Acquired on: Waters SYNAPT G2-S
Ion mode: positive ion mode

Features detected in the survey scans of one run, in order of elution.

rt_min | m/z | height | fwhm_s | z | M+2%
9.73 | 808.893 | 6.0e4 | 18 | - | -
9.73 | 799.381 | 3.9e4 | 27 | - | -
9.73 | 839.250 | 3.3e4 | 18 | 2 | -
9.73 | 763.367 | 3.3e4 | 18 | - | -
9.73 | 729.959 | 2.6e4 | 22 | - | -
9.73 | 799.764 | 1.9e4 | 18 | - | -
9.73 | 847.402 | 1.0e4 | 23 | - | -
9.73 | 786.392 | 1.0e4 | 18 | - | -
9.79 | 839.401 | 4.4e4 | 18 | - | -
9.79 | 835.303 | 4.2e4 | 40 | - | -
9.79 | 770.375 | 3.4e4 | 31 | 1 | -
9.79 | 835.147 | 2.8e4 | 18 | - | -
9.79 | 835.463 | 2.3e4 | 18 | - | -
9.79 | 835.091 | 2.3e4 | 18 | - | -
9.79 | 756.382 | 1.9e4 | 22 | - | -
9.79 | 832.402 | 1.7e4 | 40 | - | -
9.79 | 793.641 | 1.3e4 | 18 | - | -
9.79 | 845.408 | 1.3e4 | 36 | - | -
9.79 | 832.150 | 1.3e4 | 26 | - | -
9.79 | 793.387 | 1.3e4 | 31 | - | -
9.79 | 756.537 | 1.1e4 | 27 | - | -
9.79 | 767.376 | 1.1e4 | 22 | - | -
9.79 | 793.590 | 1.1e4 | 18 | - | -
9.79 | 726.357 | 1.1e4 | 31 | - | -
9.79 | 841.902 | 1.0e4 | 31 | - | -
9.79 | 730.353 | 1.0e4 | 22 | - | -
9.88 | 806.393 | 1.0e4 | 31 | - | -
9.88 | 770.087 | 9.6e3 | 31 | - | -
9.94 | 763.548 | 1.6e4 | 22 | - | -
9.94 | 770.468 | 1.1e4 | 27 | - | -
9.94 | 770.523 | 1.1e4 | 40 | - | -
9.94 | 842.420 | 8.4e3 | 62 | - | -
10.01 | 746.379 | 1.9e5 | 13 | - | -
10.01 | 746.296 | 1.8e5 | 13 | - | -
10.01 | 746.463 | 1.7e5 | 13 | - | -
10.01 | 814.049 | 1.6e5 | 13 | - | -
10.01 | 814.141 | 1.6e5 | 13 | - | -
10.01 | 814.231 | 1.5e5 | 13 | - | -
10.01 | 746.212 | 1.3e5 | 13 | 3 | -
10.01 | 814.323 | 1.3e5 | 13 | - | -
